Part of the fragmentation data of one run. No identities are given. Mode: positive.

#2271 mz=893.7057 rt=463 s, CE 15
                m/z  relative abundance
            69.9648                1.00
           129.1031                0.60
           717.9346                0.62
           737.9033                0.70
           839.6232                0.79
           844.6486                0.75
           859.3138                0.66
           860.1094                0.64
           877.7059                0.85
           882.1610                0.75
           887.6146                0.65
           890.5101                0.83
           891.5020                0.89
           891.5914                0.61

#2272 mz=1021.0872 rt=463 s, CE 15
                m/z  relative abundance
           657.2083                0.95
           824.4956                0.75
           903.8500                1.00
           970.5141                0.81
           976.1725                0.81
           980.4393                0.68
           984.4094                0.70
           990.2432                0.68
          1009.9805                0.93
          1012.6447                0.68
          1014.9565                0.73
          1017.3254                0.84
          1018.7393                0.72
          1019.2182                0.72

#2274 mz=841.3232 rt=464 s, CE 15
                m/z  relative abundance
            86.0973                0.47
           120.0806                0.76
           129.1016                1.00
           681.0185                0.46
           717.4299                0.52
           793.4310                0.44
           794.2224                0.49
           801.9285                0.42
           825.0004                0.64
           826.1129                0.50
           830.2626                0.51
           831.1974                0.54
           837.8362                0.71
           841.3185                0.48

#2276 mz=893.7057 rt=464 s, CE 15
                m/z  relative abundance
            84.0806                0.57
           129.1023                0.50
           717.4275                0.51
           851.6392                0.72
           870.7948                0.69
           883.6274                0.49
           883.6989                0.54
           888.7349                0.67
           890.2080                0.59
           890.5035                0.45
           891.5782                0.82
           891.6497                0.47
           892.1033                0.52
           893.7077                1.00

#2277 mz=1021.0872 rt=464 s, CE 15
                m/z  relative abundance
           824.4854                0.58
           951.5117                0.57
           985.5239                0.57
           994.0452                1.00
           997.4308                0.53
           999.5770                0.80
          1006.8120                0.54
          1009.2480                0.52
          1009.8143                0.60
          1016.5018                0.71
          1016.8028                0.80
          1018.5844                0.51
          1018.8868                0.57
          1019.1727                0.71

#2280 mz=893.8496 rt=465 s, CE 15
                m/z  relative abundance
           785.6661                0.75
           833.7979                0.66
           835.2757                0.65
           843.1658                0.75
           846.5210                0.71
           859.2659                0.91
           861.6775                0.79
           879.4810                1.00
           879.7853                0.59
           886.3583                0.56
           887.7656                0.64
           889.8986                0.62
           891.4670                1.00
           891.7729                0.66

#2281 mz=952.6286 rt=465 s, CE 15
                m/z  relative abundance
           129.1025                0.58
           624.9720                0.39
           660.5799                0.36
           717.4286                0.35
           824.4401                0.38
           824.4888                0.47
           825.0031                0.38
           831.6789                0.36
           931.6337                0.44
           939.9556                0.41
           942.0624                1.00
           942.1450                0.57
           948.6464                0.78
           952.6168                0.96

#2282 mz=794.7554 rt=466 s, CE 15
                m/z  relative abundance
            84.0801                0.69
            86.0962                0.96
           120.0812                0.48
           129.1015                0.60
           136.0754                0.50
           717.4258                0.86
           735.9640                0.84
           766.6367                0.77
           774.0389                0.67
           774.8851                1.00
           782.2758                0.64
           785.3658                0.67
           786.6587                0.74
           787.4437                0.66

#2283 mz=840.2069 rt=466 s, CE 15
                m/z  relative abundance
            84.0811                0.84
           120.0812                0.90
           129.1017                0.79
           717.4274                0.53
           764.3853                0.93
           764.6245                1.00
           777.0428                0.67
           791.4581                0.63
           801.3521                0.56
           813.0870                0.67
           824.9941                0.61
           829.1306                0.53
           833.1406                0.55
           836.8366                0.93

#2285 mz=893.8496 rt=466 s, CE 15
                m/z  relative abundance
            84.0809                0.60
           129.1021                0.79
           759.7304                0.56
           843.1266                0.66
           859.4935                0.90
           865.4723                0.78
           866.2389                1.00
           872.0040                0.53
           874.4658                0.58
           880.9009                0.77
           883.3353                0.69
           890.5526                0.64
           891.1702                0.74
           893.8547                0.99

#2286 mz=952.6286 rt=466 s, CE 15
                m/z  relative abundance
           129.1018                0.54
           831.8358                0.51
           842.7999                0.57
           866.5810                0.49
           912.3657                0.71
           933.0002                0.59
           935.5498                0.81
           942.0236                0.51
           947.1751                0.55
           947.8892                0.63
           949.6829                0.50
           950.6741                0.61
           950.7004                0.84
           951.0688                1.00

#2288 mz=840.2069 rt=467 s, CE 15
                m/z  relative abundance
            84.0804                0.65
            86.0975                0.69
           120.0813                0.59
           129.1028                1.00
           671.7952                0.49
           754.2915                0.75
           767.1938                0.65
           801.6896                0.61
           814.1100                0.54
           830.1410                0.52
           837.3049                0.90
           837.5035                0.55
           838.4310                0.58
           840.2068                0.63

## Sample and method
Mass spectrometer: Waters SYNAPT G2-S
